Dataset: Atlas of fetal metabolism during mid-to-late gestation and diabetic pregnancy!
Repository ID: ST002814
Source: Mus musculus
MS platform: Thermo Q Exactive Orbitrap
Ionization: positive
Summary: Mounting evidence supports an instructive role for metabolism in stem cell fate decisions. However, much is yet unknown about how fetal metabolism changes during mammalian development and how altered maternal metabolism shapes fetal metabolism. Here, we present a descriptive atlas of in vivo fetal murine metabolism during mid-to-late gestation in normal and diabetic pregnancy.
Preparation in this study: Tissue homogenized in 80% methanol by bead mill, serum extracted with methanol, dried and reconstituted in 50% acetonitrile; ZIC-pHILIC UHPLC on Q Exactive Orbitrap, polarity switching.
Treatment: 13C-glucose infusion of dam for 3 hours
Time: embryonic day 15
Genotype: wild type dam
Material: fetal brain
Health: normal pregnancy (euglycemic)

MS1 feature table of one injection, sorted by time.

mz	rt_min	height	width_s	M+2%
212.061	0.30	5.7e4	24	-
212.117	0.35	1.7e4	27	-
179.106	0.35	4.3e3	14	-
212.174	0.41	4.1e4	31	-
212.074	0.41	1.7e4	31	-
210.196	0.41	6.2e3	31	-
154.990	0.52	4.8e4	17	-
196.016	0.52	2.2e4	20	-
104.074	0.52	4.0e3	30	-
146.117	0.58	4.7e3	48	-
89.071	0.58	4.5e3	27	-
240.135	0.58	4.0e3	54	-
171.120	0.64	7.4e3	37	-
210.071	0.64	4.8e3	51	-
148.034	0.64	4.6e3	34	-
166.049	0.64	4.5e3	34	-
232.039	0.64	4.4e3	27	-
214.983	0.64	4.2e3	27	-
164.136	0.64	4.2e3	30	-
212.127	0.69	6.6e4	44	-
212.177	0.69	4.2e4	37	-
171.172	0.69	8.7e3	61	-
219.195	0.69	5.1e3	37	-
224.090	0.75	5.0e3	37	-
212.063	0.86	4.8e4	24	-
190.116	0.86	5.0e3	51	-
205.117	0.86	4.8e3	17	-
254.149	0.86	4.2e3	55	-
170.080	0.86	4.0e3	24	-
212.114	0.92	1.5e4	27	-
262.123	0.92	5.3e3	48	-
104.074	0.92	5.1e3	27	-
317.152	0.92	5.1e3	58	-
115.075	0.92	4.4e3	41	-
223.168	0.92	4.3e3	17	-
116.107	0.92	3.8e3	24	-
258.152	0.98	5.3e3	34	-
366.208	0.98	4.4e3	41	-
234.037	1.03	5.7e3	41	-
268.103	1.03	5.5e3	20	-
241.144	1.03	4.1e3	51	-
421.319	1.03	4.0e3	24	-
212.013	1.09	5.2e4	34	-
213.063	1.09	4.6e3	27	-
211.143	1.09	4.2e3	30	-
382.038	1.09	4.1e3	27	-
212.174	1.15	3.2e4	21	-
212.053	1.15	1.7e4	34	-
212.138	1.15	1.1e4	20	-
243.137	1.15	1.1e4	68	-
135.116	1.15	4.6e3	24	-
257.098	1.21	4.7e3	44	-
221.073	1.21	4.7e3	14	-
240.122	1.21	4.2e3	30	-
410.181	1.21	4.1e3	37	-
212.129	1.32	6.3e4	17	-
171.137	1.32	2.0e4	20	-
774.539	1.43	2.2e5	27	-
391.282	1.47	1.8e5	36	-
81.281	1.47	1.8e5	24	-
87.399	1.47	1.8e5	33	-
441.786	1.47	1.7e5	21	-
762.503	1.47	1.7e5	21	-
89.729	1.47	1.4e5	18	-
90.066	1.47	1.4e5	24	-
81.618	1.47	1.3e5	30	-
536.163	1.47	1.2e5	15	-
72.043	1.47	1.1e5	38	-
744.586	1.52	2.1e5	12	-
299.257	1.52	2.1e5	24	-
451.162	1.52	2.1e5	15	-
526.429	1.52	1.9e5	33	-
81.617	1.52	1.8e5	27	-
71.085	1.52	1.7e5	29	-
570.456	1.52	1.7e5	12	-
304.247	1.52	1.6e5	33	-
744.552	1.52	1.6e5	27	-
701.557	1.52	1.5e5	29	-
336.309	1.52	1.4e5	18	-
78.391	1.52	1.2e5	21	-
149.132	1.52	8.9e4	24	-
564.196	1.57	2.1e5	29	-
611.533	1.57	2.0e5	24	-
293.189	1.57	2.0e5	24	-
70.065	1.57	1.9e5	29	-
380.335	1.57	1.7e5	24	-
153.090	1.57	1.7e5	41	-
792.586	1.57	1.6e5	15	-
296.293	1.57	1.6e5	24	-
496.419	1.57	1.5e5	33	-
70.820	1.57	1.4e5	35	-
84.731	1.57	1.4e5	24	-
540.444	1.57	1.3e5	12	-
676.488	1.62	2.2e5	17	-
149.023	1.62	1.8e5	74	-
196.169	1.62	1.7e5	24	-
396.309	1.62	1.7e5	35	-
306.298	1.62	1.7e5	18	-
424.361	1.62	1.7e5	24	-
141.136	1.62	1.6e5	24	-
